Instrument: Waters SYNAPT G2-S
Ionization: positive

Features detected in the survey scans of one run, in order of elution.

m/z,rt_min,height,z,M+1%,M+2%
349.089,2.96,7.8e2,-,-,-
239.127,2.96,5.4e2,-,-,-
221.118,2.96,4.5e2,-,-,-
253.180,2.96,3.9e2,-,-,-
225.148,2.96,3.0e2,-,-,-
266.139,2.99,4.1e3,-,-,-
130.050,2.99,2.9e3,-,-,-
140.107,2.99,2.3e3,-,-,-
241.144,2.99,1.7e3,-,-,-
308.151,2.99,1.7e3,-,-,-
130.065,2.99,1.5e3,-,-,-
401.142,2.99,1.3e3,-,-,-
149.096,2.99,1.2e3,-,-,-
151.075,2.99,1.1e3,-,-,-
111.081,2.99,1.1e3,-,-,-
269.173,2.99,1.0e3,-,-,-
330.134,2.99,1.0e3,-,-,-
297.168,2.99,8.8e2,-,-,-
133.101,2.99,8.5e2,-,-,-
208.094,2.99,6.6e2,-,-,-
248.131,2.99,5.3e2,-,-,-
161.097,2.99,5.0e2,-,-,-
225.110,2.99,4.6e2,-,-,-
221.153,2.99,4.2e2,-,-,-
239.139,2.99,4.1e2,-,-,-
125.097,3.01,2.6e3,-,-,-
139.112,3.01,1.5e3,-,-,-
191.144,3.01,9.8e2,-,-,-
451.123,3.01,7.5e2,-,-,-
265.106,3.01,4.3e2,-,-,-
269.137,3.01,4.0e2,-,-,-
268.157,3.01,3.0e2,-,-,-
447.092,3.03,3.4e3,1,20,-
209.154,3.03,6.4e2,-,-,-
295.154,3.03,5.1e2,-,-,-
179.109,3.03,3.0e2,-,-,-
237.149,3.04,5.4e3,1,19,-
457.086,3.04,4.8e3,1,25,-
308.104,3.04,3.6e3,-,-,-
251.162,3.04,3.3e3,-,-,-
219.138,3.04,3.0e3,1,14,-
133.065,3.04,2.3e3,-,-,-
271.060,3.04,1.6e3,-,-,-
555.046,3.04,1.4e3,-,-,-
365.101,3.04,1.4e3,-,-,-
211.169,3.04,6.7e2,-,-,-
330.228,3.04,5.5e2,-,-,-
419.133,3.06,5.5e3,1,24,-
123.044,3.06,5.1e3,-,-,-
107.050,3.06,2.9e3,-,-,-
662.153,3.06,1.9e3,-,-,-
479.165,3.06,1.7e3,-,-,-
193.159,3.06,9.6e2,-,-,-
245.153,3.06,4.8e2,-,-,-
561.063,3.06,3.6e2,-,-,-
118.065,3.08,6.3e3,-,-,-
465.073,3.08,3.4e3,-,-,-
244.028,3.08,2.0e3,1,14,-
413.214,3.08,7.5e2,-,-,-
246.043,3.08,5.0e2,-,-,-
304.060,3.09,1.4e3,-,-,-
113.987,3.09,5.9e2,-,-,-
302.196,3.09,4.6e2,-,-,-
200.038,3.09,3.9e2,-,-,-
487.058,3.09,3.6e2,-,-,-
304.159,3.09,3.4e2,-,-,-
273.075,3.11,5.0e3,-,-,-
181.086,3.11,1.3e3,-,-,-
189.091,3.11,3.2e2,-,-,-
237.123,3.13,4.6e3,-,-,-
150.091,3.13,6.9e2,-,-,-
276.126,3.13,6.8e2,-,-,-
225.124,3.13,5.6e2,-,-,-
355.047,3.13,4.6e2,-,-,-
193.122,3.15,1.5e3,-,-,-
253.143,3.15,9.1e2,-,-,-
135.081,3.15,7.4e2,-,-,-
311.142,3.15,6.2e2,-,-,-
293.135,3.15,4.4e2,-,-,-
221.153,3.15,4.1e2,-,-,-
1132.117,3.15,3.9e2,3,189,-
365.101,3.16,6.6e3,-,-,-
133.065,3.16,6.1e3,1,13,-
255.101,3.16,4.6e3,-,-,-
147.044,3.16,4.3e3,-,-,-
339.122,3.16,4.1e3,1,24,-
859.240,3.16,3.3e3,-,-,-
226.144,3.16,3.2e3,-,-,-
285.112,3.16,3.0e3,-,-,-
347.091,3.16,2.4e3,1,20,-
401.123,3.16,2.4e3,1,33,-
263.055,3.16,2.0e3,-,-,-
165.055,3.16,1.5e3,-,-,-
189.055,3.16,1.5e3,-,-,-
555.048,3.16,1.5e3,1,33,-
219.065,3.16,1.5e3,-,-,-
517.111,3.16,1.2e3,-,-,-
503.084,3.16,1.2e3,-,-,-
337.106,3.16,1.2e3,-,-,-
149.060,3.16,1.1e3,-,-,-
